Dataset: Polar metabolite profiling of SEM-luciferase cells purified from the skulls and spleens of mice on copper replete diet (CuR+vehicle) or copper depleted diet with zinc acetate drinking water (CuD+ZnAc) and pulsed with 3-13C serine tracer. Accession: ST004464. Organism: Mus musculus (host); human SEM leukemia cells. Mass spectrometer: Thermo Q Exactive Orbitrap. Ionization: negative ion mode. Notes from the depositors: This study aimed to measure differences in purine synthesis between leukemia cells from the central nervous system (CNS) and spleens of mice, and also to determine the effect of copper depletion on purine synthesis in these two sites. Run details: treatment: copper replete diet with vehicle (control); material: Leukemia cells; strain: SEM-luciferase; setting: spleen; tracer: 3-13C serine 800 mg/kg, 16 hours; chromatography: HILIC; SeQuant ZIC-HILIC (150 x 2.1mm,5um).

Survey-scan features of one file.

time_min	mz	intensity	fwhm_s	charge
10.68	371.540	7.5e5	16	2
10.68	272.001	6.9e5	17	-
10.68	704.000	5.6e5	14	-
10.68	319.045	5.2e5	35	-
10.68	536.069	4.8e5	12	-
10.68	533.207	4.7e5	21	-
10.68	442.976	4.0e5	16	-
10.68	211.002	4.0e5	23	-
10.68	136.054	2.8e5	20	-
10.68	286.980	2.8e5	15	-
10.68	435.079	2.2e5	38	-
10.70	424.978	7.2e5	14	-
10.70	281.052	3.6e5	13	-
10.70	116.072	2.7e5	46	-
10.70	335.044	2.3e5	69	-
10.70	125.036	2.0e5	9	-
10.71	589.980	3.5e5	13	-
10.71	263.041	2.8e5	31	-
10.71	383.048	2.7e5	38	-
10.71	495.081	1.6e5	18	-
10.73	461.059	8.5e5	20	1
10.73	353.053	4.5e5	15	-
10.73	265.149	2.5e5	53	-
10.75	261.967	6.8e5	18	-
10.75	408.060	6.2e5	37	-
10.75	135.025	4.4e5	25	-
10.75	130.051	2.3e5	42	-
10.75	163.062	1.8e5	14	-
10.75	154.048	1.7e5	16	-
10.77	259.023	2.2e6	14	-
10.77	203.104	3.4e5	10	-
10.77	113.036	1.8e5	13	-
10.77	422.040	1.5e5	9	-
10.79	393.009	5.2e5	25	-
10.79	665.218	4.3e5	23	-
10.79	175.017	3.1e5	16	-
10.79	407.064	2.0e5	31	-
10.81	424.043	5.0e5	17	-
10.81	241.060	2.9e5	18	-
10.81	333.020	2.6e5	68	-
10.81	187.062	2.5e5	37	-
10.81	91.022	2.3e5	8	-
10.81	337.332	1.9e5	65	-
10.81	239.004	1.8e5	18	-
10.81	406.045	1.4e5	9	-
10.83	451.074	5.5e5	21	1
10.83	373.101	4.6e5	13	-
10.83	357.048	4.3e5	12	-
10.83	539.071	3.1e5	12	-
10.83	299.042	3.0e5	15	-
10.83	517.998	2.4e5	15	-
10.83	362.994	1.8e5	32	-
10.85	110.991	2.1e6	152	-
10.85	367.053	1.8e6	35	1
10.85	580.959	2.5e5	23	-
10.85	171.067	1.5e5	7	-
10.85	426.042	1.2e5	10	-
10.87	341.074	2.6e6	15	1
10.87	206.031	4.1e5	13	-
10.87	210.983	3.1e5	50	-
10.87	277.145	2.3e5	12	-
10.87	130.999	1.7e5	44	-
10.89	335.007	2.8e6	12	1
10.89	742.073	8.0e5	13	1
10.89	334.011	6.8e5	14	1
10.89	153.991	6.1e5	27	-
10.89	125.007	5.3e5	49	-
10.89	309.507	4.9e5	12	-
10.89	468.068	3.1e5	13	-
10.89	171.030	2.4e5	59	-
10.89	302.021	2.3e5	13	-
10.89	87.020	2.1e5	10	-
10.91	245.031	1.5e6	14	1
10.91	425.083	8.8e5	14	-
10.91	295.031	7.6e5	12	-
10.91	349.056	4.0e5	13	-
10.91	503.056	2.7e5	31	-
10.91	352.974	2.6e5	74	-
10.91	94.993	2.2e5	39	-
10.91	304.062	2.2e5	19	-
10.91	465.090	2.0e5	28	-
10.93	197.978	1.4e6	25	-
10.93	303.017	1.1e6	13	-
10.93	165.020	1.0e6	106	-
10.93	275.041	8.7e5	24	-
10.93	319.012	6.3e5	14	-
10.93	337.023	4.8e5	10	-
10.93	263.022	1.7e5	13	-
10.93	101.061	1.7e5	32	-
10.93	291.036	1.6e5	9	-
10.93	238.977	1.3e5	10	-
10.93	201.077	1.2e5	7	-
10.95	275.089	7.8e5	14	-
10.95	154.003	5.9e5	27	-
10.95	449.039	3.6e5	22	-
10.95	291.017	2.4e5	16	-
10.95	130.040	1.5e5	15	-
10.95	125.036	1.5e5	34	-
10.95	179.036	1.4e5	13	-
10.95	171.103	1.3e5	20	-
10.96	99.009	2.3e6	263	-
10.96	80.965	1.7e6	78	-
10.96	149.009	7.3e5	15	-
10.96	235.046	4.0e5	23	-
10.96	231.052	2.5e5	34	-
10.96	246.991	2.4e5	8	-
10.96	319.032	2.0e5	22	-
10.96	112.004	1.9e5	67	-
10.96	313.165	1.8e5	36	-
10.96	130.015	1.6e5	15	-
10.96	189.005	1.4e5	12	-
10.96	233.155	1.3e5	13	-
10.96	540.090	1.3e5	9	-
10.98	241.036	2.5e5	21	-
10.98	288.977	2.0e5	13	-
10.98	186.991	1.9e5	9	-
11.00	313.021	3.2e5	19	-
11.00	505.065	2.7e5	27	-
11.00	377.014	2.5e5	12	-
11.00	151.039	1.9e5	9	-
11.00	226.997	1.8e5	24	-
11.02	78.959	1.4e6	6	-
11.02	303.084	1.3e6	14	1
11.02	578.962	5.0e5	22	-
11.02	343.032	4.8e5	15	-
11.02	197.972	3.3e5	23	-
11.02	410.961	2.7e5	13	-
11.02	175.062	2.3e5	23	-
11.02	201.004	2.2e5	17	-
11.02	154.051	2.1e5	30	-
11.02	318.016	2.0e5	10	-
11.02	381.020	1.7e5	10	-
11.02	166.975	1.6e5	12	-
11.02	225.041	1.6e5	22	-
11.02	611.148	1.4e5	12	-
11.02	440.087	1.3e5	14	-
11.02	411.049	1.3e5	8	-
11.02	297.244	1.2e5	19	-
11.04	541.087	4.5e5	30	-
11.04	285.073	4.3e5	14	-
11.04	128.010	1.8e5	15	-
11.04	206.164	1.2e5	10	-
11.04	116.960	1.1e5	28	-
11.06	323.063	4.7e5	23	-
11.06	295.068	2.8e5	17	-
11.06	232.010	2.0e5	34	-
11.08	380.017	1.6e6	16	-
11.08	426.071	1.2e6	28	1
11.08	285.026	9.3e5	16	-
11.08	265.057	6.3e5	15	-
11.08	523.076	5.3e5	16	-
11.08	189.504	4.1e5	20	-
11.08	423.994	3.6e5	12	-
11.08	213.041	3.4e5	21	-
11.08	168.981	2.9e5	7	-
11.08	183.030	1.7e5	20	-
11.08	123.994	1.6e5	13	-
11.08	237.077	1.6e5	25	-
11.08	393.069	1.2e5	10	-
11.10	322.046	1.1e6	15	-
11.10	441.992	3.3e5	14	-
11.10	375.039	3.2e5	32	-
11.10	206.968	3.2e5	20	-
11.10	423.982	2.9e5	13	-
11.10	249.062	2.8e5	13	-
11.10	261.062	2.4e5	39	-
11.10	181.026	2.1e5	14	-
11.10	351.058	1.8e5	22	-
11.12	365.038	7.9e5	17	1
11.12	169.015	4.1e5	39	-
11.12	224.057	2.2e5	49	-
11.14	115.040	2.6e5	47	-
11.14	112.041	2.4e5	43	-
11.14	200.998	1.7e5	23	-
11.14	137.998	1.3e5	13	-
11.14	91.030	1.3e5	10	-
11.16	286.920	1.4e6	149	-
11.16	269.213	2.1e5	64	-
11.16	643.120	2.0e5	20	-
11.16	423.079	1.7e5	10	-
11.16	107.000	1.5e5	22	-
11.18	205.036	1.1e6	12	-
11.18	193.036	5.3e5	19	-
11.18	425.074	3.0e5	20	-
11.18	257.031	3.0e5	19	-
11.18	385.064	2.8e5	30	-
11.18	124.003	1.7e5	26	-
11.18	200.002	1.7e5	7	-
11.18	163.062	1.7e5	30	-
11.18	185.082	1.7e5	9	-
11.18	395.085	1.3e5	10	-
11.20	279.036	1.0e6	13	-
11.20	153.991	7.8e5	41	-
11.20	288.918	6.0e5	107	-
11.20	175.017	3.7e5	28	-
11.20	337.042	3.1e5	31	-
11.20	269.041	1.8e5	10	-
11.20	157.087	1.7e5	21	-
11.20	260.993	1.5e5	19	-
11.20	185.046	1.5e5	9	-
11.20	128.010	1.4e5	7	-
11.22	133.015	3.0e6	5	-
11.22	305.052	8.5e5	21	1
11.22	197.912	2.9e5	22	-
11.22	200.009	2.5e5	20	-
11.22	389.986	2.1e5	8	-
11.22	485.061	1.8e5	6	-
11.22	237.125	1.7e5	15	-
11.22	143.072	1.3e5	14	-
11.22	213.078	1.3e5	15	-
11.22	454.093	1.0e5	10	-
11.24	312.009	1.1e6	15	-
11.24	393.050	8.9e5	12	-
11.24	390.983	8.5e5	12	-
11.24	268.040	5.0e5	15	-
11.24	270.993	3.8e5	13	-
11.24	281.249	2.1e5	35	-
11.24	112.999	1.6e5	19	-
11.24	426.041	1.3e5	13	-
11.24	93.035	1.2e5	10	-
11.25	313.005	3.5e6	20	1
11.25	409.100	1.2e6	24	-
11.25	427.055	1.1e6	10	-
11.25	392.053	2.6e5	13	-
11.25	289.068	2.2e5	13	-
11.25	238.977	1.6e5	29	-
11.25	154.008	1.5e5	6	-
11.25	82.996	1.4e5	6	-
11.27	236.024	7.7e5	14	-
11.27	381.049	6.4e5	29	-
11.27	929.303	2.6e5	17	1
11.27	380.050	2.1e5	19	-
11.27	123.995	1.7e5	7	-
11.27	273.062	1.6e5	9	-
11.27	233.155	1.6e5	6	-
11.27	159.067	1.5e5	32	-
11.29	111.009	3.4e6	23	-
11.29	100.988	5.1e5	15	-
11.29	269.015	1.9e5	19	-
11.29	74.994	1.3e5	16	-
11.31	371.540	2.8e6	13	2
11.31	744.089	2.3e6	14	1
11.31	391.053	6.1e5	26	-
11.31	304.997	6.1e5	10	-
11.31	365.018	5.0e5	10	-
11.31	322.972	3.0e5	19	-
11.31	283.068	2.9e5	13	-
11.31	426.058	2.3e5	13	-
11.31	175.035	2.0e5	19	-
11.31	277.019	1.8e5	8	-
11.31	349.043	1.7e5	21	-
11.31	304.000	1.6e5	13	-
11.33	88.985	7.0e5	9	-
11.33	263.022	4.3e5	19	-
11.33	245.012	4.0e5	15	-
11.33	272.010	3.9e5	17	-
11.33	410.103	2.3e5	20	-
11.33	291.009	1.9e5	24	-
11.33	155.976	1.6e5	10	-
11.33	766.069	1.5e5	14	-
11.35	306.016	1.8e6	10	-
11.35	204.980	6.5e5	12	-
11.35	200.953	4.2e5	10	-
11.35	321.009	4.0e5	12	-
11.35	617.957	3.6e5	12	-
11.35	291.017	3.2e5	17	-
11.35	261.007	2.4e5	14	-
11.35	825.911	2.0e5	13	-
11.35	208.948	1.6e5	8	-
11.35	312.944	1.6e5	9	-
11.35	150.963	1.6e5	15	-
11.35	348.918	1.3e5	10	-
11.37	148.955	2.6e6	12	-
11.37	273.007	1.8e6	15	1
11.37	128.968	1.6e6	13	1
11.37	200.966	1.1e6	12	-
11.37	290.948	6.4e5	10	-
11.37	254.982	3.9e5	19	-
11.37	233.012	2.7e5	16	-
11.37	131.999	2.2e5	8	-
11.37	184.062	2.0e5	54	-
11.37	298.157	1.6e5	39	-
11.37	91.040	1.3e5	13	-
11.39	110.970	1.5e6	13	-
11.39	298.918	1.2e6	10	-
11.39	202.942	4.1e5	10	-
11.39	288.005	3.5e5	16	-
11.39	192.962	1.6e5	8	-
11.39	211.972	1.6e5	10	-
11.39	290.005	1.5e5	10	-
11.39	126.944	1.4e5	8	-
11.41	288.950	2.5e6	14	-
11.41	265.021	1.7e6	21	-
11.41	201.041	1.2e6	14	-
11.41	132.995	8.3e5	10	-
11.41	186.965	7.1e5	15	-
11.41	293.534	6.5e5	15	-
11.41	287.954	6.0e5	16	-
11.41	263.005	2.9e5	17	-
11.41	198.955	2.0e5	17	-
11.41	366.928	1.9e5	13	-
11.41	510.958	1.9e5	13	-
11.41	153.985	1.7e5	10	-
11.41	278.999	1.7e5	16	-
11.41	172.971	1.6e5	16	-
11.41	144.997	1.5e5	37	-
11.41	309.965	1.2e5	7	-
11.41	201.982	1.2e5	10	-
11.43	210.973	3.1e6	15	-
11.43	270.940	1.0e6	13	-
11.43	281.016	7.8e5	21	-
11.43	221.939	4.3e5	12	-
11.43	201.136	4.1e5	20	-
11.43	251.078	3.0e5	14	-
11.43	364.054	2.5e5	15	-
11.43	171.103	2.5e5	19	-
11.43	88.965	1.4e5	12	-
11.43	471.101	1.3e5	9	-
11.45	588.077	2.7e6	13	1
11.45	289.002	1.5e6	16	-
11.45	209.977	8.7e5	13	-
11.45	203.020	6.2e5	9	-
11.45	289.950	2.8e5	16	-
11.45	187.025	2.4e5	60	-
11.45	235.027	2.3e5	20	-
11.45	487.953	2.0e5	14	-
11.47	215.057	8.4e5	16	-
11.47	465.984	4.5e5	9	-
11.47	335.063	4.4e5	36	-
11.47	214.000	2.2e5	46	-
11.47	423.079	2.1e5	21	-
11.47	273.026	2.0e5	54	-
11.47	382.966	1.9e5	49	-
11.47	248.078	1.7e5	8	-
11.47	147.027	1.4e5	10	-
11.47	235.010	1.4e5	16	-
11.47	168.031	1.4e5	7	-
11.47	318.096	1.3e5	8	-
11.47	127.040	1.2e5	14	-
11.49	78.959	1.9e6	10	-
11.49	303.037	7.8e5	26	-
11.49	614.152	5.3e5	14	-
11.49	155.035	3.6e5	17	-
11.49	269.943	3.1e5	15	-
11.49	377.014	2.8e5	10	-
11.49	115.077	2.3e5	35	-
11.49	164.018	1.9e5	43	-
11.49	244.953	1.8e5	8	-
11.49	175.062	1.7e5	10	-
11.49	421.064	1.5e5	15	-
11.51	197.978	1.6e6	49	-
11.51	275.089	3.3e5	10	-
11.51	617.155	1.8e5	10	-
11.51	177.020	1.4e5	21	-
11.51	154.981	1.3e5	8	-
11.53	110.991	3.0e6	32	-
11.53	205.000	6.9e5	17	-
11.53	359.003	4.7e5	9	-
11.53	256.971	2.8e5	12	-
11.53	513.091	1.3e5	13	-
11.54	305.070	3.4e6	13	2
11.54	197.979	1.6e6	37	-
11.54	123.009	1.6e6	5	-
11.54	408.048	1.5e6	20	-
11.54	562.950	1.3e6	9	1
11.54	116.983	6.0e5	56	-
11.54	633.130	4.6e5	12	-
11.54	306.067	3.8e5	13	2
11.54	272.042	3.1e5	15	-
11.54	208.938	2.9e5	16	-
11.54	148.965	2.5e5	16	-
11.54	116.960	1.9e5	21	-
11.54	229.987	1.4e5	9	-
11.54	171.988	1.1e5	14	-
11.56	709.117	8.5e5	9	1
11.56	493.936	4.3e5	8	-
11.56	176.927	4.0e5	8	-
11.56	334.959	2.4e5	7	-
11.56	425.039	2.3e5	13	-
11.56	231.052	2.2e5	20	-
11.56	168.964	2.1e5	10	-
11.56	297.912	1.7e5	13	-
11.56	320.063	1.7e5	19	-
11.56	529.957	1.3e5	7	-
11.58	264.943	2.1e6	8	-
11.58	246.063	2.6e5	10	-
11.58	134.916	2.3e5	12	-
11.58	170.995	2.2e5	20	-
11.58	128.010	1.6e5	14	-
11.58	194.047	1.4e5	20	-
11.60	380.545	1.3e6	14	-
11.60	762.100	4.8e5	15	-
11.60	233.031	2.7e5	20	-
11.60	174.938	2.6e5	10	-
11.60	231.015	2.5e5	13	-
11.60	113.036	2.1e5	30	-
11.60	130.999	1.9e5	17	-
11.60	82.030	1.5e5	9	-
11.60	127.052	1.4e5	20	-
11.62	492.934	2.2e6	12	-
